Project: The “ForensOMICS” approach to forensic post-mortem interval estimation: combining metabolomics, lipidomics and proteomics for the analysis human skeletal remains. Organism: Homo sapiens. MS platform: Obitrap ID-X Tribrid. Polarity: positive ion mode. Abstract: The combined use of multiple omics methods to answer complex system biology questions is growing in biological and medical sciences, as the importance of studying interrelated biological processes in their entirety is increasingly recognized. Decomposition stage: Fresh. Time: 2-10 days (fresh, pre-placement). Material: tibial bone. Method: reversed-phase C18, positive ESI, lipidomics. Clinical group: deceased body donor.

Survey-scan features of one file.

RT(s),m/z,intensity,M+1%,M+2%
516,1024.8383,6.5e5,-,-
517,774.6260,2.0e6,46,-
517,797.4981,9.7e5,-,-
517,641.5122,2.2e6,38,-
517,885.7175,1.8e6,76,-
517,664.5882,1.6e6,-,-
517,914.7566,1.3e6,-,-
518,993.7465,2.6e6,-,-
518,941.7038,1.9e6,-,-
518,1002.7595,1.3e6,71,-
518,1141.8225,1.3e6,-,-
518,810.6761,1.2e6,-,-
518,959.7198,1.2e6,-,-
518,831.6939,1.1e6,-,-
518,757.5960,1.1e6,-,-
518,534.3877,9.1e5,-,-
518,656.5309,8.2e5,-,-
518,539.3845,7.6e5,-,-
518,540.4107,7.6e5,-,-
518,915.6913,7.4e5,-,-
518,729.5962,7.2e5,-,-
518,584.4375,7.1e5,-,-
518,621.3935,6.9e5,-,-
518,596.5102,6.5e5,-,-
518,888.7364,5.5e5,-,-
518,1020.7696,1.5e6,-,-
518,843.6319,1.4e6,58,-
518,1008.8442,1.0e6,57,-
518,968.1663,1.0e6,-,-
518,687.9343,1.0e6,-,-
518,1005.7779,9.9e5,-,-
518,909.6225,8.9e5,96,-
518,843.7063,8.9e5,-,-
518,1012.7786,8.8e5,-,-
518,1023.7884,7.3e5,-,-
518,866.6004,7.1e5,-,-
518,537.6771,6.9e5,-,-
518,1000.7460,6.3e5,-,-
518,909.7951,5.9e5,145,-
518,601.4713,5.4e5,-,-
519,815.0778,6.4e5,-,-
519,523.3363,5.9e5,-,-
519,869.6470,1.1e6,58,-
520,811.6056,1.5e6,49,-
520,592.5668,9.0e5,-,-
520,645.4976,7.5e5,-,-
520,735.0233,6.9e5,-,-
520,1142.8268,5.6e5,-,-
521,665.9215,6.9e5,-,-
521,558.4169,6.8e5,-,-
522,781.6704,1.3e6,-,-
522,932.7175,7.9e5,-,-
522,583.4114,7.9e5,-,-
522,946.6549,6.7e5,-,-
522,513.4198,6.2e5,-,-
522,597.7517,6.0e5,-,-
522,926.7926,1.5e6,-,-
522,976.7442,1.5e6,-,-
522,651.1219,9.7e5,-,-
522,469.3617,9.0e5,-,-
522,939.6871,8.9e5,-,-
522,1021.7735,8.3e5,-,-
522,803.6585,7.8e5,-,-
522,524.3747,7.4e5,-,-
522,593.0892,6.5e5,-,-
523,985.7350,7.1e5,-,-
523,622.4402,6.3e5,-,-
523,995.8309,2.2e6,-,-
523,700.5705,1.0e6,-,-
523,749.6241,1.0e6,-,-
523,725.6128,9.3e5,-,-
523,984.7503,8.8e5,-,-
523,1108.7725,8.0e5,72,-
523,563.7382,6.5e5,-,-
523,741.6072,6.1e5,-,-
524,534.3878,6.1e5,-,-
525,1004.7743,1.8e6,-,-
525,800.6398,1.2e6,-,-
525,997.7740,1.2e6,-,-
525,1032.8053,7.3e5,-,-
526,971.7578,2.7e6,-,-
526,899.6955,2.0e6,45,-
526,724.6092,2.0e6,-,-
526,853.6944,1.9e6,53,-
526,771.6536,1.4e6,-,-
526,965.7128,1.4e6,-,-
526,914.7084,1.3e6,-,-
526,888.6921,1.2e6,-,-
526,872.6977,1.2e6,-,-
526,817.6444,1.0e6,-,-
526,977.7456,9.9e5,-,-
526,844.5866,9.9e5,-,-
526,819.5112,8.2e5,-,-
526,1000.8153,8.1e5,-,-
526,910.1254,7.7e5,-,-
526,819.6541,7.3e5,-,-
526,616.9604,6.7e5,-,-
526,540.4109,6.7e5,-,-
526,554.0603,6.6e5,-,-
526,801.6221,1.6e6,42,-
526,731.5435,1.2e6,-,-
526,961.8258,1.0e6,-,-
526,757.5589,9.3e5,-,-
526,1005.8174,7.2e5,-,-
526,690.9972,6.8e5,-,-
526,957.7833,6.7e5,-,-
526,897.6785,6.7e5,-,-
526,666.1322,6.0e5,-,-
526,596.5100,5.9e5,-,-
527,549.0626,8.0e5,-,-
527,857.6895,5.5e5,-,-
527,953.8193,2.6e6,-,-
528,714.5864,6.6e5,-,-
528,1017.8146,5.6e5,-,-
528,607.7642,7.9e5,-,-
528,643.9084,7.7e5,-,-
528,759.5738,7.3e5,-,-
528,825.6215,7.1e5,-,-
528,924.6975,7.0e5,-,-
529,810.6450,8.1e5,-,-
529,760.5784,6.8e5,-,-
529,740.6032,2.1e6,52,-
529,534.3874,8.0e5,-,-
530,726.6245,1.5e6,49,-
530,539.3847,1.3e6,-,-
530,836.6949,1.0e6,-,-
530,866.6001,8.6e5,-,-
530,915.7120,7.7e5,-,-
530,601.4712,6.8e5,-,-
530,863.5362,6.0e5,-,-
531,958.7339,5.8e5,-,-
531,832.6668,2.1e6,49,-
531,855.6698,1.0e6,-,-
531,860.7011,8.0e5,-,-
531,990.1794,6.9e5,-,-
531,558.4171,5.9e5,-,-
532,929.7416,2.6e6,-,-
532,856.7469,2.3e6,-,-
532,766.6187,2.1e6,61,-
532,777.6436,2.0e6,-,-
532,986.7642,1.9e6,-,-
532,996.7719,1.8e6,-,-
532,1022.7855,1.5e6,-,-
532,962.8360,1.5e6,90,-
532,1006.7885,1.5e6,68,-
532,936.8212,1.4e6,49,-
532,926.7540,1.2e6,-,-
532,1082.8044,1.1e6,-,-
532,834.6144,9.9e5,-,-
532,884.7555,9.4e5,-,-
532,873.6965,9.1e5,-,-
532,815.0781,8.1e5,-,-
532,883.7656,7.3e5,-,-
532,797.4983,6.9e5,-,-
532,837.6974,6.8e5,-,-
532,665.7976,6.8e5,-,-
532,898.7152,1.2e6,-,-
532,519.0432,9.3e5,-,-
532,369.3528,6.6e5,-,-
533,958.8057,2.0e6,66,-
533,972.7381,1.5e6,65,-
533,859.7011,7.3e5,-,-
533,742.6193,2.6e6,39,-
533,643.4067,1.1e6,-,-
533,563.7380,9.6e5,-,-
533,757.6360,8.8e5,-,-
533,584.4736,7.7e5,-,-
533,596.3795,6.2e5,-,-
533,690.9972,5.5e5,-,-
534,483.8793,7.0e5,-,-
535,907.7007,1.2e6,-,-
535,622.4401,8.0e5,-,-
535,802.6232,7.7e5,-,-
535,759.5745,6.4e5,-,-
535,802.6563,2.5e6,44,-
535,769.5951,1.3e6,66,-
535,743.5800,1.2e6,-,-
535,910.1251,1.1e6,-,-
535,768.6668,1.1e6,-,-
535,539.0500,1.1e6,-,-
535,519.3778,9.6e5,-,-
535,528.4066,9.0e5,-,-
535,554.0597,8.7e5,-,-
535,612.4271,8.5e5,-,-
535,759.6134,8.3e5,-,-
535,745.5909,7.8e5,-,-
535,628.4996,7.7e5,-,-
535,452.3954,7.6e5,-,-
535,924.6413,7.4e5,-,-
535,621.3939,7.2e5,-,-
535,557.4450,7.1e5,-,-
535,656.5313,7.0e5,-,-
535,968.1664,6.8e5,-,-
535,877.6634,6.1e5,-,-
536,827.6370,1.5e6,60,-
536,773.5892,9.4e5,-,-
536,887.7315,7.5e5,-,-
537,598.0863,8.9e5,-,-
537,568.7353,8.0e5,-,-
537,727.6275,7.2e5,-,-
